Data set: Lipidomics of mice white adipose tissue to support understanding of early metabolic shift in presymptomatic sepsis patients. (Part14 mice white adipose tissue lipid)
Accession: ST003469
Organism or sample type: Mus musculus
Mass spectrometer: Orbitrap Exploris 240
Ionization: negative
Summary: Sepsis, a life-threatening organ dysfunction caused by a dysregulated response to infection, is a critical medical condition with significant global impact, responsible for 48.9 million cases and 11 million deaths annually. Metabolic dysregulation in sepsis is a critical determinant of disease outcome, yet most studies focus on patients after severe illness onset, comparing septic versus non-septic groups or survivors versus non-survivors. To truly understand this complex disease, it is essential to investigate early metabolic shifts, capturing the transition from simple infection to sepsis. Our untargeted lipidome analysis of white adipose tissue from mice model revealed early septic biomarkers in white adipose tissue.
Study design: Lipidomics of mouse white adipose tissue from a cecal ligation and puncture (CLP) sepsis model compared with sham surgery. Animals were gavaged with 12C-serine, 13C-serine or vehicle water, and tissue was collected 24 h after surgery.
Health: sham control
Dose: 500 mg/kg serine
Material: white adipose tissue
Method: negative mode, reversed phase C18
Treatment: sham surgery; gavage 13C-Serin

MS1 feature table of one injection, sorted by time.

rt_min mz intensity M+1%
9.72 743.138 3.3e5 64
9.72 1013.088 3.3e5 -
9.72 461.116 2.8e5 39
9.72 502.138 2.4e5 -
9.72 1052.536 1.9e5 56
9.72 990.564 1.9e5 48
9.72 859.529 1.6e5 33
9.72 1268.026 1.6e5 82
9.73 844.562 2.2e5 56
9.73 1050.150 1.7e5 97
9.74 898.578 2.8e5 59
9.74 960.549 1.6e5 -
9.75 1042.122 3.2e5 57
9.78 1056.043 8.6e5 89
9.78 996.076 8.0e5 81
9.78 1037.120 5.5e5 89
9.78 992.075 5.3e5 86
9.78 1040.121 4.6e5 85
9.78 1032.091 2.4e5 73
9.78 1066.072 2.1e5 72
9.80 963.119 7.4e5 87
9.80 977.152 4.9e5 89
9.81 986.045 8.3e5 75
9.81 982.044 7.6e5 88
9.81 880.606 3.7e5 57
9.82 1046.014 1.2e6 79
9.82 1037.982 4.3e5 68
9.82 1035.984 2.8e5 82
9.82 1070.097 2.3e5 -
9.82 978.018 2.0e5 54
9.83 808.102 2.1e5 34
9.84 966.111 4.2e5 -
9.87 967.109 2.8e5 -
9.88 1071.167 5.4e5 99
9.88 968.103 3.0e5 -
9.89 734.338 4.3e5 44
9.89 653.481 3.3e5 35
9.89 1139.154 1.9e5 106
9.90 724.309 1.1e6 41
9.90 728.304 3.9e5 40
9.92 969.103 1.6e5 -
9.93 721.468 1.7e5 41
9.96 777.612 2.0e5 -
9.97 1082.121 2.2e5 95
9.97 504.135 1.6e5 33
9.98 1019.181 3.3e5 99
9.98 271.921 1.8e5 -
9.99 1021.182 4.1e5 77
9.99 299.002 3.3e5 -
9.99 748.528 3.1e5 46
9.99 1097.198 2.0e5 93
10.00 210.950 6.6e5 -
10.03 256.955 5.5e5 -
10.03 766.540 2.8e5 64
10.03 512.166 2.1e5 -
10.03 1088.126 2.0e5 72
10.03 877.213 1.7e5 71
10.04 983.205 1.0e6 90
10.04 967.569 3.2e5 -
10.05 951.232 2.2e5 63
10.05 239.903 1.9e5 -
10.05 890.551 1.8e5 41
10.05 1034.554 1.6e5 -
10.06 202.079 1.3e6 -
10.06 743.139 1.3e6 73
10.06 608.526 5.3e5 -
10.06 847.581 4.7e5 -
10.06 1090.507 3.8e5 -
10.06 914.552 3.8e5 73
10.06 1158.495 2.1e5 -
10.07 817.158 5.2e5 59
10.07 493.242 4.7e5 25
10.07 822.562 4.7e5 39
10.07 944.571 2.9e5 69
10.07 1096.525 2.7e5 -
10.07 968.572 1.6e5 -
10.08 595.101 1.0e6 55
10.08 727.108 2.3e5 66
10.08 976.521 1.9e5 74
10.08 1044.509 1.8e5 -
10.08 956.536 1.5e5 -
10.09 221.025 8.0e5 -
10.09 1011.204 5.7e5 102
10.09 1021.518 4.3e5 53
10.09 1035.567 3.5e5 54
10.09 1089.507 3.1e5 -
10.09 1110.119 2.5e5 -
10.09 1018.511 1.8e5 -
10.09 908.208 1.7e5 78
10.09 522.195 1.7e5 -
10.09 1151.476 1.7e5 59
10.10 882.553 4.9e5 -
10.10 848.584 2.4e5 42
10.10 609.528 2.1e5 31
10.10 1112.116 2.0e5 -
10.10 982.539 1.9e5 72
10.10 907.207 1.8e5 -
10.10 939.161 1.6e5 72
10.11 820.563 1.1e6 50
10.11 1028.536 7.2e5 64
